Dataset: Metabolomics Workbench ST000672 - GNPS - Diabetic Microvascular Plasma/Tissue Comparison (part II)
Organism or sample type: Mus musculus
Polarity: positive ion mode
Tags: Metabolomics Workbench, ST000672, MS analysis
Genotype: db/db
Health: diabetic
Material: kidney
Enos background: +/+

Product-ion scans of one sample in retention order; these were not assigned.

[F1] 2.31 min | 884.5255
Intense (above 50% of base peak): 884.5214. Faint (below 15%): 184.0734 / 674.4022 / 701.4528 / 704.4161 / 808.4887 / 825.4475 / 826.4912 / 830.4902 / 848.4956 / 850.5085 / 866.5073 / 881.7095.

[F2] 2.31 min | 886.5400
Intense (above 50% of base peak): 886.5352. Moderate (15-50%): 868.5294. Faint (below 15%): 184.0728 / 496.3352 / 632.3891 / 672.4131 / 686.4385 / 726.4665 / 742.4028 / 784.4691 / 810.4948 / 827.4521 / 828.5070 / 832.4985 / 834.5130 / 840.5055 / 850.5096 / 852.5364.

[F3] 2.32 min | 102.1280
Intense (above 50% of base peak): 102.1295. Moderate (15-50%): 60.0478 / 60.0847. Faint (below 15%): 58.0682 / 84.0866.

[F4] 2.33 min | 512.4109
Intense (above 50% of base peak): 512.4141. Moderate (15-50%): 184.0747 / 327.1990. Faint (below 15%): 60.0843 / 86.1043 / 89.0610 / 100.1136 / 104.1094 / 105.1155 / 133.0838 / 133.0981 / 177.1178 / 185.0733 / 256.2615 / 258.2650 / 329.2978 / 494.3586 / 495.1739 / 495.3890.

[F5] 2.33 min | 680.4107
Intense (above 50% of base peak): 680.4137. Moderate (15-50%): 461.3257 / 503.3731 / 602.3434 / 644.3885. Faint (below 15%): 184.0726 / 185.0747 / 341.3036 / 495.3881 / 525.3553 / 539.3702 / 576.3256 / 620.3531 / 620.3967 / 622.3884 / 622.4158 / 636.4429 / 645.4322 / 662.3865 / 662.4088 / 663.4401 / 678.2245.

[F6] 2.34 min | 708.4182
Intense (above 50% of base peak): 708.4178. Moderate (15-50%): 525.3492 / 649.3439. Faint (below 15%): 184.0742 / 341.2981 / 549.3835 / 567.3904 / 648.3821 / 650.4081 / 650.4380 / 672.4116 / 690.3643 / 690.3998.

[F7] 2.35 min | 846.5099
Intense (above 50% of base peak): 828.5303. Moderate (15-50%): 184.0716. Faint (below 15%): 478.3203 / 643.4630 / 669.4570 / 687.4810 / 705.4531 / 705.4941 / 784.5181 / 784.5529 / 786.4940 / 792.4662 / 792.5156 / 794.5292 / 810.4681 / 810.4857 / 810.5204 / 811.4907 / 812.5159.

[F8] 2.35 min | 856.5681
Intense (above 50% of base peak): 856.5601. Moderate (15-50%): 838.5464. Faint (below 15%): 184.0723 / 671.4777 / 794.5378 / 794.5753 / 796.4120 / 798.4930 / 820.5062 / 820.5515 / 821.5087 / 838.4430 / 853.7945.

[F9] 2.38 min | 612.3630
Intense (above 50% of base peak): 525.3719 / 612.3708. Moderate (15-50%): 524.3702. Faint (below 15%): 184.0739 / 313.2783 / 341.3106 / 346.0950 / 419.3121 / 506.3662 / 507.3595 / 552.3558 / 594.3486.

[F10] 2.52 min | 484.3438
Intense (above 50% of base peak): 343.3111. Moderate (15-50%): 341.3040 / 342.3075 / 466.3186. Faint (below 15%): 310.3102 / 311.3103 / 312.3158 / 423.2757 / 464.3143.

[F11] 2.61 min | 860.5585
Intense (above 50% of base peak): 824.5014. Moderate (15-50%): 184.0725 / 842.5061. Faint (below 15%): 313.2720 / 571.3914 / 601.4041 / 609.4128 / 615.4213 / 646.4025 / 660.4228 / 675.5101 / 701.4562 / 719.4700 / 742.4328 / 772.4285 / 801.4403 / 857.7506.

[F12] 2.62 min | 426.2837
Intense (above 50% of base peak): 184.0720 / 426.2806. Faint (below 15%): 100.1137 / 125.0011 / 128.0578 / 144.0844 / 165.0955 / 166.0763 / 183.1351 / 313.1516 / 325.1845 / 391.3631 / 408.3396.

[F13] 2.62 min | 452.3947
Intense (above 50% of base peak): 435.3675 / 452.3955. Moderate (15-50%): 184.0745 / 239.1513. Faint (below 15%): 85.0995 / 89.0598 / 124.9985 / 133.0833 / 133.1009 / 151.0865 / 177.1173 / 211.0823 / 239.1783 / 313.2728 / 354.1512 / 365.2315 / 391.3421 / 392.2585 / 417.3472 / 435.3258 / 435.4098 / 443.7754.

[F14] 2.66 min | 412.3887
Intense (above 50% of base peak): 412.3893. Moderate (15-50%): 59.0634 / 100.1136. Faint (below 15%): 69.0702 / 83.0872 / 88.1148 / 184.0712 / 256.2530 / 279.1041 / 311.2002 / 341.7488 / 377.3470 / 394.3227 / 395.2397.

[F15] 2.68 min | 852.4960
Intense (above 50% of base peak): 184.0731 / 834.5271. Moderate (15-50%): 816.5139. Faint (below 15%): 669.4645 / 711.4728 / 757.4512 / 793.4487 / 808.5465.

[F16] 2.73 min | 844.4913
Intense (above 50% of base peak): 184.0726 / 808.4794 / 826.4990. Moderate (15-50%): 703.4719. Faint (below 15%): 313.2701 / 339.2914 / 341.3067 / 659.4817 / 667.4444 / 667.4769 / 685.4650 / 703.4492 / 726.4321 / 740.4735 / 768.4623 / 768.4865 / 785.4402 / 786.4836 / 790.4674 / 791.4363 / 792.4929 / 810.4820.

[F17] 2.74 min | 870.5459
Intense (above 50% of base peak): 870.5451. Moderate (15-50%): 852.5331. Faint (below 15%): 184.0733 / 478.3271 / 782.4525 / 808.5467 / 811.4574 / 812.5038 / 824.5064 / 834.5190 / 836.5496 / 867.7572.

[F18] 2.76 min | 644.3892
Intense (above 50% of base peak): 503.3651 / 585.3079 / 601.3105. Moderate (15-50%): 461.3179 / 503.3289. Faint (below 15%): 133.0867 / 184.0698 / 253.0949 / 253.1138 / 294.3211 / 392.2868 / 392.2995 / 405.2960 / 439.3394 / 459.2624 / 459.2803 / 481.3544 / 491.3600 / 626.3288 / 626.3826.

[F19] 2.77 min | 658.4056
Intense (above 50% of base peak): 658.4126. Moderate (15-50%): 517.3864. Faint (below 15%): 121.0642 / 125.0047 / 184.0712 / 187.1148 / 205.1225 / 267.1228 / 277.1389 / 313.2718 / 341.2986 / 364.2665 / 392.2776 / 392.2971 / 449.3583 / 461.2511 / 491.3494 / 499.3552 / 599.3530 / 615.3408 / 640.3965.

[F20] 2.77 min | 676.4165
Intense (above 50% of base peak): 184.0725 / 517.3868. Moderate (15-50%): 535.3893 / 658.4023. Faint (below 15%): 185.0766 / 186.0779 / 491.3694 / 491.3842 / 536.2600 / 557.3004 / 596.5109 / 616.3936 / 617.3879 / 658.4317.

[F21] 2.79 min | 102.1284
Intense (above 50% of base peak): 102.1293. Moderate (15-50%): 60.0476 / 60.0842. Faint (below 15%): 57.0723 / 58.0690 / 59.9004 / 74.0972.

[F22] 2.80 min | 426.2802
Intense (above 50% of base peak): 184.0733 / 426.2784. Faint (below 15%): 86.0991 / 88.1095 / 93.0769 / 100.1104 / 110.0595 / 124.9989 / 190.1268 / 240.1467 / 338.2202 / 354.1981 / 356.2238 / 374.2232 / 394.2316 / 412.2393 / 412.2588.

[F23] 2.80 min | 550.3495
Intense (above 50% of base peak): 550.3568. Moderate (15-50%): 392.2919. Faint (below 15%): 85.0294 / 104.1070 / 159.0654 / 184.0705 / 282.0693 / 294.3186 / 307.2960 / 341.3123 / 392.3241 / 532.3340 / 532.3732.

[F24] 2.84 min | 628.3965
Intense (above 50% of base peak): 628.3893. Faint (below 15%): 131.0839 / 133.0690 / 145.0987 / 149.0976 / 163.1090 / 173.0971 / 191.1067 / 265.1457 / 266.2833 / 279.2680 / 279.2821 / 311.3000 / 345.0947 / 345.1105 / 364.2609 / 487.3754 / 568.2924 / 585.3050 / 585.3596 / 610.3668 / 610.3899.

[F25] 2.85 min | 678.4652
Intense (above 50% of base peak): 678.4608. Moderate (15-50%): 184.0733. Faint (below 15%): 125.0008 / 237.1185 / 443.2292 / 449.3484 / 477.3129 / 477.3511 / 477.3699 / 491.3618 / 493.3975 / 519.4096 / 580.4024 / 600.3441 / 618.3091 / 618.3898 / 619.4180 / 642.4066 / 660.3934 / 660.4213 / 660.4395 / 676.2808.

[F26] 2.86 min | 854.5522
Intense (above 50% of base peak): 854.5445. Faint (below 15%): 184.0729 / 695.4881 / 795.4666 / 818.5184 / 836.5352 / 851.8111.

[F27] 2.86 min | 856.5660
Intense (above 50% of base peak): 856.5599. Moderate (15-50%): 838.5518. Faint (below 15%): 184.0731 / 185.0752 / 671.4835 / 697.5151 / 715.5090 / 797.4482 / 802.5117 / 810.5126 / 820.4958 / 820.5417 / 822.5432.

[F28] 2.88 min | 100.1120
Intense (above 50% of base peak): 55.0578 / 83.0871 / 100.1139. Faint (below 15%): 53.0425 / 58.0708.

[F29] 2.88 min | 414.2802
Intense (above 50% of base peak): 414.2763. Moderate (15-50%): 88.1141 / 184.0734. Faint (below 15%): 59.0616 / 71.0761 / 83.0920 / 100.1167 / 102.1306 / 124.9950 / 167.1465 / 271.1489 / 302.1488 / 304.2328 / 313.2711 / 343.7419 / 367.2910 / 384.2250 / 396.3539.

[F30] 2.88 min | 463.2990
Intense (above 50% of base peak): 184.0737 / 463.2990. Moderate (15-50%): 454.2954. Faint (below 15%): 124.9968 / 166.0570 / 222.0827 / 224.0991 / 296.1230 / 313.2730 / 342.0131 / 433.2559 / 445.3505.

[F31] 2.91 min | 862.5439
Intense (above 50% of base peak): 862.5355. Faint (below 15%): 184.0726 / 339.2854 / 341.3047 / 531.3665 / 561.3818 / 569.3788 / 594.3773 / 646.4023 / 668.3719 / 679.4858 / 685.4708 / 702.4372 / 703.4831 / 721.4869 / 803.4449 / 803.4825 / 804.5164 / 808.4872 / 826.4794 / 828.5284 / 844.5337.

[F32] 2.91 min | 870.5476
Intense (above 50% of base peak): 870.5422. Faint (below 15%): 184.0732 / 478.3276 / 794.5047 / 808.5415 / 812.4962 / 824.4985 / 834.5237 / 836.5355 / 852.5336 / 867.7533.

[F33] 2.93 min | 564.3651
Intense (above 50% of base peak): 564.3625. Moderate (15-50%): 173.0788 / 392.2904 / 443.2208 / 504.2712. Faint (below 15%): 99.0452 / 155.0069 / 184.0766 / 253.0530 / 278.0800 / 289.2861 / 294.3065 / 307.3008 / 309.2754 / 423.3135 / 423.3423 / 466.3254 / 504.3044 / 505.2624 / 546.3344.

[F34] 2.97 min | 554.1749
Intense (above 50% of base peak): 355.0694 / 371.1011. Moderate (15-50%): 223.0616 / 266.9987 / 281.0479 / 554.1740. Faint (below 15%): 73.0473 / 133.0829 / 207.0318 / 265.0250 / 297.0849 / 341.0139 / 355.1005 / 429.0755 / 439.3410 / 445.1146 / 519.1470 / 537.1431 / 537.4443.

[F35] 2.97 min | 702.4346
Intense (above 50% of base peak): 702.4404. Moderate (15-50%): 561.4118. Faint (below 15%): 184.0730 / 203.1058 / 341.3051 / 383.1944 / 479.3777 / 496.3257 / 497.3922 / 543.4077 / 561.3760 / 561.4485 / 602.3977 / 624.3505 / 642.3673 / 643.4054 / 643.4301 / 644.3798 / 667.4658 / 668.4221 / 684.3435 / 684.4180.

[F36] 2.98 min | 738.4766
Intense (above 50% of base peak): 738.4662. Moderate (15-50%): 184.0733. Faint (below 15%): 124.9986 / 555.4336 / 651.3329 / 660.4219 / 678.4325 / 679.3697 / 679.4124 / 702.4055 / 720.3690 / 720.4601 / 736.1247.

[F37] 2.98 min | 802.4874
Intense (above 50% of base peak): 802.4836. Faint (below 15%): 184.0723 / 313.2711 / 364.2590 / 403.2056 / 439.2325 / 585.4026 / 585.4359 / 625.4324 / 625.4611 / 627.4531 / 643.4366 / 643.4596 / 661.4562 / 724.4397 / 726.4495 / 744.4778 / 748.4578 / 749.4459 / 766.4654 / 768.4600 / 784.4773.

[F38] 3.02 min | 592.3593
Intense (above 50% of base peak): 592.3581. Moderate (15-50%): 201.0759 / 392.2904. Faint (below 15%): 99.0482 / 127.0405 / 184.0742 / 201.1100 / 281.0419 / 289.3112 / 294.3154 / 307.3007 / 324.0819 / 451.3405 / 451.3732 / 466.3324 / 532.3293.

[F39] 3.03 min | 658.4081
Intense (above 50% of base peak): 517.3851 / 658.4017. Faint (below 15%): 177.0930 / 184.0720 / 341.3029 / 385.2858 / 395.3116 / 475.3407 / 599.2913 / 599.3364 / 640.3920.

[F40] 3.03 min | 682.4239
Intense (above 50% of base peak): 463.3386 / 604.3566 / 682.4145. Faint (below 15%): 184.0743 / 491.3668 / 497.3827 / 505.3802 / 541.3878 / 602.4477 / 622.3431 / 623.3346 / 623.3857 / 647.4017 / 664.4085.

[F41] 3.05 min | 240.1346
Intense (above 50% of base peak): 127.0855. Moderate (15-50%): 85.0419 / 149.0173 / 195.1244 / 198.0973. Faint (below 15%): 84.0801 / 114.0291 / 157.9721 / 163.0503 / 180.9769 / 223.1226 / 223.1564.

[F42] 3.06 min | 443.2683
Intense (above 50% of base peak): 309.2073 / 323.2231. Faint (below 15%): 100.1171 / 184.0660 / 383.2387 / 383.2591 / 383.2810.

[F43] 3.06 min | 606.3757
Intense (above 50% of base peak): 606.3701. Moderate (15-50%): 215.0880 / 392.2914. Faint (below 15%): 113.0606 / 141.0563 / 184.0700 / 278.0693 / 294.3165 / 295.0453 / 307.2981 / 312.3255 / 338.0971 / 465.3080 / 465.3348 / 465.3559 / 588.3613 / 604.4412.

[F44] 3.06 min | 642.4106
Intense (above 50% of base peak): 642.4057. Moderate (15-50%): 279.1573. Faint (below 15%): 121.0667 / 145.1027 / 147.0795 / 163.1094 / 169.1004 / 187.1143 / 205.1183 / 266.2831 / 279.2685 / 359.1237 / 364.2563 / 402.1691 / 483.3651 / 501.3865 / 501.4217 / 583.3445 / 607.2030 / 624.4168 / 625.3071 / 640.3677.

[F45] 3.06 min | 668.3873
Intense (above 50% of base peak): 668.3870. Moderate (15-50%): 527.3657 / 625.3422. Faint (below 15%): 184.0684 / 279.1530 / 341.0802 / 341.3059 / 402.1345 / 443.2428 / 443.2614 / 545.3845 / 608.2607 / 609.3142 / 609.3431 / 609.3699 / 650.3630 / 650.3853.

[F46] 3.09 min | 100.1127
Intense (above 50% of base peak): 55.0571 / 83.0874 / 100.1146. Faint (below 15%): 53.0422 / 58.0679.

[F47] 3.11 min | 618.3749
Intense (above 50% of base peak): 477.3571. Faint (below 15%): 155.0130 / 184.0756 / 225.1038 / 313.2772 / 313.2900 / 341.3123 / 393.2836 / 393.3013 / 394.2957 / 395.3084 / 413.1681 / 446.2570 / 451.3341 / 478.3250 / 479.3372 / 601.3994.

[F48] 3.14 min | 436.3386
Intense (above 50% of base peak): 184.0718 / 436.3430. Moderate (15-50%): 149.0226 / 383.3185 / 391.2810 / 418.3707. Faint (below 15%): 71.0890 / 86.0949 / 166.0722 / 167.0385 / 279.1566 / 341.2212 / 365.3226 / 391.2884 / 401.3289 / 418.7822 / 419.3173 / 419.3745.

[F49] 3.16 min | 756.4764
Intense (above 50% of base peak): 756.4775. Faint (below 15%): 184.0737 / 341.3085 / 364.2551 / 437.3284 / 555.3926 / 579.4468 / 597.4424 / 597.4658 / 615.4222 / 615.4709 / 680.4188 / 696.3956 / 697.3774 / 697.4762 / 698.4464 / 698.4662 / 698.5005 / 720.4637 / 738.3889 / 738.4550 / 738.5178.

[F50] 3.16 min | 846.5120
Intense (above 50% of base peak): 184.0733 / 728.4451 / 828.5239. Moderate (15-50%): 669.4705 / 810.4875. Faint (below 15%): 341.3044 / 464.3098 / 646.4052 / 674.4423 / 687.4811 / 702.4313 / 705.4940 / 746.4434 / 758.4542 / 792.4781 / 794.5240 / 812.5356 / 843.8505.

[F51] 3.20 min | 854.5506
Intense (above 50% of base peak): 854.5437. Faint (below 15%): 184.0726 / 496.3399 / 695.4787 / 713.4918 / 795.4723 / 818.5291 / 836.5352 / 851.8207.

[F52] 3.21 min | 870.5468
Intense (above 50% of base peak): 870.5432. Moderate (15-50%): 184.0730 / 852.5342. Faint (below 15%): 632.3882 / 744.4423 / 794.4932 / 812.5182 / 818.5258 / 834.5217 / 836.5402 / 867.7675.

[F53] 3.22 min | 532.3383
Intense (above 50% of base peak): 532.3408. Moderate (15-50%): 264.0580 / 515.3480. Faint (below 15%): 82.0633 / 110.0616 / 473.2568 / 473.2962 / 497.3708.

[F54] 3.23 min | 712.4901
Intense (above 50% of base peak): 712.4822. Moderate (15-50%): 184.0723 / 367.2805 / 368.2847. Faint (below 15%): 125.0002 / 529.3774 / 553.4128 / 571.3991 / 571.4217 / 571.4503 / 594.3983 / 614.4088 / 652.3794 / 653.3626 / 653.3923 / 654.3751 / 694.3995 / 694.4384 / 710.2188.

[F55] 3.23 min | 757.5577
Intense (above 50% of base peak): 413.2646. Moderate (15-50%): 739.4696. Faint (below 15%): 184.0712 / 598.4458 / 598.4714 / 681.4351 / 698.4672 / 699.4686 / 721.4883 / 739.4297.

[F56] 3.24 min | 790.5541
Intense (above 50% of base peak): 790.5499. Moderate (15-50%): 184.0726 / 772.5432. Faint (below 15%): 313.2723 / 314.2710 / 341.3000 / 531.3855 / 607.4161 / 613.4804 / 631.4630 / 631.4855 / 634.4151 / 649.4547 / 649.5023 / 712.4489 / 731.3759 / 731.4277 / 736.4858 / 754.4843 / 772.4254 / 772.4631 / 773.4501.

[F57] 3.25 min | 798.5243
Intense (above 50% of base peak): 798.5195. Moderate (15-50%): 780.5115. Faint (below 15%): 149.0216 / 184.0721 / 391.2794 / 613.4720 / 637.4760 / 639.4871 / 657.4561 / 657.4948 / 700.4709 / 739.4194 / 740.4818 / 754.5316 / 762.4923 / 780.5784.

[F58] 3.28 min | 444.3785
Intense (above 50% of base peak): 444.3799. Moderate (15-50%): 59.0633 / 184.0741. Faint (below 15%): 86.0967 / 100.1133 / 102.1322 / 124.9983 / 185.0727 / 233.1928 / 299.1678 / 310.1986 / 310.2191 / 311.2967 / 315.1828 / 324.2181 / 324.2356 / 399.2462 / 426.3559 / 426.7727 / 427.3072 / 427.3681 / 435.2703.

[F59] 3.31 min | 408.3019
Intense (above 50% of base peak): 149.0232 / 391.2834. Moderate (15-50%): 167.0331 / 408.2973. Faint (below 15%): 71.0874 / 113.1325 / 136.0430 / 184.0801 / 221.1755 / 250.1789 / 261.1494 / 266.1770 / 279.1549 / 362.3049.

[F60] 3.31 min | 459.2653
Intense (above 50% of base peak): 403.2029 / 459.2611. Moderate (15-50%): 291.0760 / 347.1345 / 347.1445. Faint (below 15%): 184.0722 / 197.0430 / 399.2459 / 429.2735.

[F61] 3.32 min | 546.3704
Intense (above 50% of base peak): 487.2832 / 511.4040. Moderate (15-50%): 88.1147 / 124.0763 / 227.1243 / 245.1360 / 278.0801 / 341.3048 / 487.2659 / 511.3790. Faint (below 15%): 104.1091 / 146.9854 / 229.0755 / 341.2888 / 529.3718.

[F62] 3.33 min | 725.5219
Intense (above 50% of base peak): 184.0706 / 335.1236 / 392.2832 / 413.2718 / 542.4948 / 584.4349 / 666.4774 / 682.3646 / 707.4586. Moderate (15-50%): 89.0628 / 133.0854 / 295.6856 / 335.1451 / 542.3490 / 584.4016 / 584.4733 / 707.4318 / 717.0438 / 717.5020. Faint (below 15%): 690.3442 / 717.0193 / 723.8383.

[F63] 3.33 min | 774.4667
Intense (above 50% of base peak): 774.4665. Moderate (15-50%): 715.3879. Faint (below 15%): 184.0730 / 462.2026 / 534.2271 / 589.4554 / 589.4846 / 591.4016 / 615.4843 / 646.4081 / 674.4058 / 696.4206 / 714.3875 / 714.4290 / 716.4847 / 756.4331 / 756.4824 / 756.5173.
